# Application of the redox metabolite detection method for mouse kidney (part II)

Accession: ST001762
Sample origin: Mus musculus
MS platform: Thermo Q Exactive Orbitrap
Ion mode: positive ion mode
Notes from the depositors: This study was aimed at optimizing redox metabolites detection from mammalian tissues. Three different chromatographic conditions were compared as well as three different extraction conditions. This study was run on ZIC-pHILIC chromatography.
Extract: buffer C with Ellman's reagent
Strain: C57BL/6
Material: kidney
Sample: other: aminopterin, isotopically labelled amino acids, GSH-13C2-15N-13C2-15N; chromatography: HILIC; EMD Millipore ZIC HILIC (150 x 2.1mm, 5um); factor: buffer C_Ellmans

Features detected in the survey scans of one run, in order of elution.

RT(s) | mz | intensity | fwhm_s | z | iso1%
295 | 103.054 | 2.8e5 | 20 | - | -
295 | 131.049 | 2.5e5 | 20 | - | -
295 | 267.059 | 1.6e5 | 18 | - | -
295 | 237.105 | 1.6e5 | 32 | - | -
295 | 193.083 | 1.3e5 | 25 | - | -
295 | 128.101 | 1.3e5 | 19 | - | -
295 | 215.158 | 8.1e4 | 45 | - | -
295 | 107.049 | 8.1e4 | 15 | - | -
295 | 370.036 | 7.3e4 | 18 | - | -
295 | 399.347 | 6.7e4 | 13 | - | -
295 | 177.148 | 6.1e4 | 18 | - | -
297 | 371.032 | 3.0e5 | 23 | - | -
297 | 255.145 | 2.6e5 | 38 | - | -
297 | 852.889 | 1.5e5 | 58 | - | -
297 | 91.054 | 1.1e5 | 18 | - | -
297 | 202.090 | 1.0e5 | 32 | - | -
297 | 144.138 | 7.6e4 | 53 | - | -
297 | 335.016 | 7.4e4 | 13 | - | -
298 | 149.060 | 4.0e5 | 22 | - | -
298 | 271.038 | 2.7e5 | 38 | - | -
298 | 166.143 | 1.2e5 | 19 | - | -
298 | 349.050 | 1.1e5 | 25 | - | -
298 | 623.089 | 9.1e4 | 19 | - | -
299 | 138.043 | 8.7e5 | 6 | - | -
299 | 308.118 | 6.6e5 | 36 | 2 | 30
299 | 630.049 | 1.7e5 | 51 | - | -
299 | 115.075 | 8.1e4 | 53 | - | -
299 | 303.045 | 6.9e4 | 10 | - | -
299 | 360.069 | 6.5e4 | 16 | - | -
301 | 229.155 | 9.0e5 | 22 | - | -
301 | 104.071 | 6.5e5 | 98 | - | -
301 | 276.180 | 6.2e5 | 25 | 1 | 12
301 | 289.176 | 4.3e5 | 20 | - | -
301 | 366.131 | 4.0e5 | 13 | - | -
301 | 125.071 | 2.8e5 | 88 | - | -
301 | 272.149 | 1.2e5 | 35 | - | -
301 | 138.102 | 1.1e5 | 19 | - | -
301 | 449.010 | 9.1e4 | 25 | - | -
301 | 289.040 | 8.6e4 | 12 | - | -
301 | 317.207 | 8.4e4 | 35 | - | -
302 | 208.100 | 3.5e5 | 22 | - | -
302 | 428.078 | 2.7e5 | 25 | - | -
302 | 413.124 | 2.1e5 | 25 | - | -
302 | 330.060 | 1.9e5 | 29 | - | -
302 | 301.139 | 1.5e5 | 22 | - | -
302 | 240.142 | 1.3e5 | 67 | - | -
302 | 221.059 | 1.2e5 | 34 | - | -
302 | 304.175 | 1.1e5 | 58 | - | -
302 | 186.149 | 1.1e5 | 79 | - | -
302 | 282.221 | 1.1e5 | 92 | - | -
302 | 250.105 | 1.0e5 | 16 | - | -
302 | 155.118 | 9.0e4 | 15 | - | -
302 | 135.080 | 7.7e4 | 26 | - | -
302 | 277.085 | 7.0e4 | 9 | - | -
304 | 201.087 | 8.8e5 | 34 | - | -
304 | 130.086 | 8.4e5 | 50 | 1 | 8
304 | 284.197 | 6.6e5 | 77 | 1 | 17
304 | 312.152 | 5.8e5 | 13 | - | -
304 | 836.916 | 5.8e5 | 67 | - | -
304 | 246.110 | 5.5e5 | 20 | - | -
304 | 137.038 | 4.9e5 | 17 | - | -
304 | 338.087 | 4.4e5 | 26 | 1 | 25
304 | 213.098 | 2.3e5 | 68 | - | -
304 | 200.164 | 1.8e5 | 90 | - | -
304 | 255.116 | 1.8e5 | 23 | - | -
304 | 127.016 | 1.7e5 | 26 | - | -
304 | 254.125 | 1.5e5 | 15 | - | -
304 | 685.013 | 1.4e5 | 23 | - | -
304 | 149.014 | 1.2e5 | 70 | - | -
304 | 89.060 | 1.2e5 | 51 | - | -
304 | 121.966 | 9.7e4 | 71 | - | -
304 | 177.091 | 7.9e4 | 19 | - | -
304 | 233.174 | 6.2e4 | 19 | - | -
305 | 120.066 | 3.5e5 | 38 | - | -
305 | 139.098 | 3.0e5 | 19 | - | -
305 | 223.034 | 2.8e5 | 37 | - | -
305 | 339.264 | 2.6e5 | 70 | - | -
305 | 436.342 | 2.2e5 | 86 | - | -
305 | 292.186 | 1.7e5 | 26 | - | -
305 | 137.026 | 1.5e5 | 15 | - | -
305 | 230.158 | 1.5e5 | 19 | - | -
305 | 160.060 | 1.4e5 | 25 | - | -
305 | 429.070 | 1.4e5 | 23 | - | -
305 | 209.154 | 1.4e5 | 73 | - | -
305 | 294.227 | 1.1e5 | 77 | - | -
305 | 311.147 | 1.0e5 | 16 | - | -
305 | 224.077 | 6.2e4 | 12 | - | -
307 | 139.050 | 6.0e5 | 23 | - | -
307 | 247.129 | 4.2e5 | 53 | - | -
307 | 119.035 | 3.8e5 | 9 | - | -
307 | 440.943 | 3.5e5 | 72 | - | -
307 | 429.133 | 2.8e5 | 23 | - | -
307 | 421.335 | 2.4e5 | 195 | - | -
307 | 253.118 | 1.7e5 | 38 | - | -
307 | 205.134 | 1.4e5 | 20 | - | -
307 | 200.092 | 1.2e5 | 45 | - | -
307 | 245.059 | 9.6e4 | 13 | - | -
307 | 117.102 | 9.5e4 | 35 | - | -
307 | 239.149 | 9.2e4 | 57 | - | -
307 | 316.212 | 8.8e4 | 34 | - | -
